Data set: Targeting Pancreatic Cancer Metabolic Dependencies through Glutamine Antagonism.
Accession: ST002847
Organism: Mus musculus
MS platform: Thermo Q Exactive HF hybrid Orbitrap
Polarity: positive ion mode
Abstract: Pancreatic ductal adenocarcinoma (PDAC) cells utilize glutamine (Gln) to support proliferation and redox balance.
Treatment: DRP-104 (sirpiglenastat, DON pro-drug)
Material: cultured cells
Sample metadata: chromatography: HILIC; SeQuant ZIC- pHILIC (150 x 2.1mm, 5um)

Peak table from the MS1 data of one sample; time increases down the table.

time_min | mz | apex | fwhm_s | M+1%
10.80 | 707.0727 | 8.1e4 | 5 | -
10.80 | 363.0832 | 8.0e4 | 8 | -
10.80 | 422.0498 | 7.3e4 | 10 | -
10.80 | 223.0809 | 6.6e4 | 18 | -
10.80 | 212.2076 | 5.1e4 | 12 | -
10.80 | 230.0457 | 4.4e4 | 5 | -
10.82 | 342.0432 | 1.7e5 | 13 | -
10.82 | 213.0155 | 1.5e5 | 10 | -
10.82 | 285.0456 | 1.5e5 | 13 | -
10.82 | 719.0552 | 1.4e5 | 9 | -
10.82 | 284.0789 | 1.4e5 | 12 | -
10.82 | 230.0421 | 1.3e5 | 9 | -
10.82 | 295.1015 | 1.2e5 | 6 | -
10.82 | 239.1385 | 1.1e5 | 37 | -
10.85 | 257.2106 | 2.8e5 | 12 | -
10.85 | 78.0389 | 2.7e5 | 11 | -
10.85 | 393.0488 | 2.4e5 | 12 | -
10.85 | 78.0388 | 2.3e5 | 6 | -
10.85 | 78.0164 | 2.3e5 | 17 | -
10.85 | 330.1385 | 2.2e5 | 18 | -
10.85 | 132.1026 | 2.2e5 | 20 | -
10.85 | 121.9163 | 1.8e5 | 18 | -
10.85 | 121.8939 | 1.4e5 | 9 | -
10.85 | 121.9272 | 1.3e5 | 6 | -
10.85 | 78.0481 | 1.2e5 | 25 | -
10.85 | 450.0456 | 1.2e5 | 9 | -
10.85 | 487.8555 | 9.2e4 | 8 | -
10.85 | 181.0374 | 6.3e4 | 12 | -
10.88 | 240.0993 | 2.2e5 | 12 | -
10.88 | 78.0151 | 2.1e5 | 8 | -
10.88 | 166.0262 | 1.5e5 | 8 | -
10.88 | 78.0134 | 1.4e5 | 12 | -
10.88 | 78.0268 | 1.4e5 | 17 | -
10.88 | 140.0107 | 1.2e5 | 8 | -
10.88 | 78.0331 | 1.2e5 | 20 | -
10.90 | 164.0292 | 2.4e5 | 8 | -
10.90 | 78.0046 | 2.3e5 | 11 | -
10.90 | 121.9629 | 2.1e5 | 11 | -
10.90 | 121.8744 | 2.1e5 | 11 | -
10.90 | 71.0735 | 1.9e5 | 15 | -
10.90 | 258.2713 | 1.7e5 | 11 | -
10.90 | 78.0443 | 1.6e5 | 15 | -
10.90 | 257.8164 | 1.4e5 | 15 | -
10.90 | 78.0349 | 1.3e5 | 18 | -
10.90 | 257.4268 | 1.3e5 | 10 | -
10.90 | 487.5009 | 1.3e5 | 8 | -
10.90 | 121.9112 | 1.2e5 | 14 | -
10.90 | 77.9943 | 1.1e5 | 15 | -
10.90 | 78.0127 | 1.1e5 | 18 | -
10.90 | 78.0736 | 8.8e4 | 11 | -
10.90 | 78.0245 | 8.3e4 | 19 | -
10.90 | 93.7619 | 8.2e4 | 19 | -
10.93 | 78.0510 | 2.8e5 | 6 | -
10.93 | 166.0622 | 2.4e5 | 11 | -
10.93 | 121.9247 | 2.3e5 | 19 | -
10.93 | 131.6145 | 2.2e5 | 15 | -
10.93 | 121.9635 | 1.7e5 | 12 | -
10.93 | 121.9377 | 1.7e5 | 19 | -
10.93 | 487.8610 | 1.5e5 | 9 | -
10.93 | 121.9342 | 1.4e5 | 25 | -
10.93 | 78.0196 | 1.3e5 | 17 | -
10.93 | 72.0558 | 1.2e5 | 12 | -
10.93 | 78.0142 | 1.1e5 | 21 | -
10.93 | 78.0214 | 1.1e5 | 20 | -
10.93 | 121.9134 | 1.1e5 | 18 | -
10.93 | 121.8901 | 1.1e5 | 24 | -
10.93 | 121.9292 | 1.1e5 | 23 | -
10.93 | 93.7643 | 8.5e4 | 19 | -
10.93 | 120.0893 | 8.3e4 | 18 | -
10.93 | 86.0960 | 7.8e4 | 19 | -
10.95 | 121.9313 | 2.3e5 | 6 | -
10.95 | 121.8757 | 2.3e5 | 10 | -
10.95 | 78.0281 | 2.2e5 | 8 | -
10.95 | 78.0301 | 2.1e5 | 9 | -
10.95 | 285.1092 | 2.1e5 | 14 | -
10.95 | 405.2077 | 2.1e5 | 20 | -
10.95 | 258.4043 | 1.9e5 | 11 | -
10.95 | 523.1973 | 1.9e5 | 6 | -
10.95 | 78.0191 | 1.8e5 | 13 | -
10.95 | 445.1619 | 1.8e5 | 10 | -
10.95 | 78.0361 | 1.6e5 | 16 | -
10.95 | 78.0456 | 1.6e5 | 12 | -
10.95 | 93.7634 | 1.5e5 | 12 | -
10.95 | 77.9946 | 1.5e5 | 10 | -
10.95 | 71.0728 | 1.2e5 | 14 | -
10.95 | 121.8535 | 1.1e5 | 18 | -
10.95 | 213.0930 | 1.1e5 | 24 | -
10.95 | 77.9841 | 1.0e5 | 17 | -
10.95 | 104.6352 | 7.0e4 | 13 | -
10.95 | 99.8058 | 5.8e4 | 12 | -
10.98 | 132.0941 | 2.7e5 | 15 | -
10.98 | 78.0057 | 2.7e5 | 9 | -
10.98 | 132.1840 | 2.2e5 | 10 | -
10.98 | 87.0794 | 2.2e5 | 8 | -
10.98 | 78.0463 | 1.9e5 | 10 | -
10.98 | 121.9332 | 1.8e5 | 16 | -
10.98 | 221.0182 | 1.6e5 | 9 | -
10.98 | 121.9529 | 1.6e5 | 6 | -
10.98 | 487.5091 | 1.3e5 | 12 | -
10.98 | 125.6690 | 1.0e5 | 14 | -
